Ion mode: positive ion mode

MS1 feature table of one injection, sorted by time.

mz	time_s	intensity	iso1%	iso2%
651.655	1041	4.8e1	-	-
679.659	1041	4.5e1	-	-
627.555	1041	3.9e1	-	-
494.461	1041	3.7e1	-	-
629.576	1041	3.5e1	-	-
586.527	1041	3.4e1	-	-
355.279	1041	2.9e1	-	-
509.474	1041	2.6e1	-	-
558.496	1041	2.3e1	-	-
485.360	1041	1.8e1	-	-
491.426	1041	1.4e1	-	-
524.510	1042	5.4e1	-	-
611.618	1042	4.1e1	-	-
587.523	1042	3.7e1	-	-
542.552	1042	3.5e1	-	-
719.700	1042	3.0e1	-	-
498.897	1042	3.0e1	-	-
531.380	1042	2.6e1	-	-
537.893	1042	2.5e1	-	-
685.610	1042	2.4e1	-	-
486.492	1042	1.6e1	-	-
617.449	1042	1.4e1	-	-
339.337	1042	1.2e1	-	-
611.630	1042	5.1e1	-	-
577.542	1042	4.7e1	-	-
597.607	1042	4.4e1	-	-
772.743	1042	2.1e1	-	-
774.780	1042	1.6e1	-	-
731.698	1043	2.8e1	-	-
102.091	1043	1.8e1	-	-
546.491	1043	4.4e1	-	-
730.710	1043	3.8e1	-	-
551.532	1043	3.4e1	-	-
666.818	1043	1.4e1	-	-
672.628	1044	5.7e1	-	-
656.596	1044	5.1e1	-	-
551.524	1044	4.8e1	-	-
553.549	1044	4.6e1	-	-
716.693	1044	4.5e1	-	-
534.499	1044	4.4e1	-	-
657.593	1044	4.0e1	-	-
626.653	1044	3.7e1	-	-
471.311	1044	2.4e1	-	-
464.407	1044	2.1e1	-	-
103.960	1044	1.2e1	-	-
649.636	1044	5.0e1	-	-
523.491	1044	2.8e1	-	-
529.420	1044	2.0e1	-	-
124.086	1044	1.5e1	-	-
560.511	1045	4.8e1	-	-
510.494	1045	4.4e1	-	-
670.621	1045	4.2e1	-	-
586.533	1045	4.0e1	-	-
655.585	1045	3.8e1	-	-
555.572	1045	3.2e1	-	-
724.659	1045	2.9e1	-	-
454.433	1045	1.8e1	-	-
170.096	1045	1.4e1	-	-
522.499	1045	4.7e1	-	-
338.338	1045	4.4e1	-	-
455.303	1045	3.5e1	-	-
443.331	1045	3.1e1	-	-
1023.661	1045	2.3e1	-	-
466.448	1045	1.5e1	-	-
507.462	1045	1.5e1	-	-
546.499	1046	3.6e1	-	-
558.500	1046	3.0e1	-	-
725.406	1046	3.0e1	-	-
1221.751	1046	2.9e1	-	-
547.494	1046	2.8e1	-	-
537.903	1046	2.5e1	-	-
816.568	1046	2.4e1	-	-
509.463	1046	2.0e1	-	-
619.585	1046	5.2e1	-	-
574.523	1046	5.2e1	-	-
686.647	1046	4.9e1	-	-
813.483	1046	4.7e1	-	-
532.482	1046	3.6e1	-	-
1001.477	1046	3.3e1	-	-
513.516	1046	1.9e1	-	-
579.548	1047	5.8e1	-	-
600.534	1047	5.2e1	-	-
597.600	1047	3.7e1	-	-
641.559	1047	3.5e1	-	-
695.725	1047	2.7e1	-	-
480.434	1047	2.4e1	-	-
517.437	1047	1.9e1	-	-
511.495	1047	1.9e1	-	-
466.427	1047	1.8e1	-	-
536.518	1047	5.5e1	-	-
675.646	1047	4.3e1	-	-
599.517	1047	3.0e1	-	-
427.288	1047	2.0e1	-	-
508.930	1047	1.7e1	-	-
495.461	1047	1.3e1	-	-
728.696	1048	3.3e1	-	-
542.562	1048	3.2e1	-	-
355.279	1048	1.8e1	-	-
643.590	1048	4.1e1	-	-
229.139	1048	3.9e1	-	-
506.464	1048	3.4e1	-	-
758.730	1048	3.3e1	-	-
496.485	1048	2.9e1	-	-
304.970	1048	2.8e1	-	-
530.832	1048	1.8e1	-	-
526.531	1049	4.8e1	-	-
642.592	1049	4.6e1	-	-
215.124	1049	3.5e1	-	-
487.370	1049	2.3e1	-	-
509.475	1049	2.2e1	-	-
560.504	1049	5.2e1	-	-
600.544	1049	5.2e1	-	-
656.600	1049	4.9e1	-	-
577.536	1049	4.7e1	-	-
663.635	1049	4.7e1	-	-
677.656	1049	4.3e1	-	-
720.693	1049	4.2e1	-	-
535.493	1049	3.6e1	-	-
598.625	1049	3.1e1	-	-
841.807	1049	1.6e1	-	-
579.559	1050	5.7e1	-	-
534.493	1050	4.7e1	-	-
575.520	1050	4.4e1	-	-
510.500	1050	4.3e1	-	-
696.651	1050	4.3e1	-	-
615.557	1050	4.1e1	-	-
551.516	1050	3.9e1	-	-
597.610	1050	3.9e1	-	-
710.672	1050	3.4e1	-	-
523.502	1050	2.9e1	-	-
740.693	1050	2.5e1	-	-
102.089	1050	2.1e1	-	-
609.474	1050	1.3e1	-	-
481.438	1050	1.1e1	-	-
718.695	1050	5.4e1	-	-
645.596	1050	5.1e1	-	-
496.474	1050	3.7e1	-	-
570.589	1050	3.7e1	-	-
532.476	1050	3.6e1	-	-
484.477	1050	2.7e1	-	-
695.612	1050	2.1e1	-	-
938.741	1050	1.3e1	-	-
609.606	1051	5.6e1	-	-
601.525	1051	3.9e1	-	-
683.641	1051	3.2e1	-	-
537.512	1051	3.1e1	-	-
612.539	1051	3.0e1	-	-
623.411	1051	2.5e1	-	-
639.657	1051	2.4e1	-	-
492.442	1051	2.1e1	-	-
393.295	1051	1.7e1	-	-
574.523	1051	5.4e1	-	-
526.520	1051	5.0e1	-	-
669.609	1051	4.8e1	-	-
631.580	1051	4.5e1	-	-
700.664	1051	4.3e1	-	-
599.529	1051	3.3e1	-	-
559.487	1051	3.2e1	-	-
744.712	1051	3.1e1	-	-
545.463	1051	3.1e1	-	-
542.544	1051	3.0e1	-	-
653.559	1051	2.4e1	-	-
1023.645	1051	2.0e1	-	-
422.345	1051	1.4e1	-	-
782.735	1051	1.4e1	-	-
631.798	1051	1.1e1	-	-
577.545	1052	4.9e1	-	-
716.676	1052	4.9e1	-	-
686.637	1052	4.4e1	-	-
586.518	1052	4.1e1	-	-
611.626	1052	3.6e1	-	-
677.671	1052	3.6e1	-	-
521.477	1052	3.2e1	-	-
508.488	1052	3.1e1	-	-
544.472	1052	2.6e1	-	-
355.273	1052	1.5e1	-	-
629.573	1052	4.9e1	-	-
572.510	1052	3.9e1	-	-
413.274	1052	3.3e1	-	-
525.505	1052	3.0e1	-	-
555.563	1052	3.0e1	-	-
236.978	1052	2.0e1	-	-
442.298	1052	1.6e1	-	-
603.548	1053	5.4e1	-	-
588.539	1053	5.4e1	-	-
563.530	1053	4.4e1	-	-
670.613	1053	4.3e1	-	-
586.527	1053	3.8e1	-	-
566.880	1053	3.7e1	-	-
520.473	1053	3.7e1	-	-
689.663	1053	3.3e1	-	-
673.644	1053	3.2e1	-	-
525.513	1053	3.1e1	-	-
528.536	1053	2.8e1	-	-
598.527	1053	2.7e1	-	-
597.493	1053	2.6e1	-	-
667.693	1053	2.4e1	-	-
805.738	1053	1.6e1	-	-
750.522	1053	1.4e1	-	-
538.521	1053	5.6e1	-	-
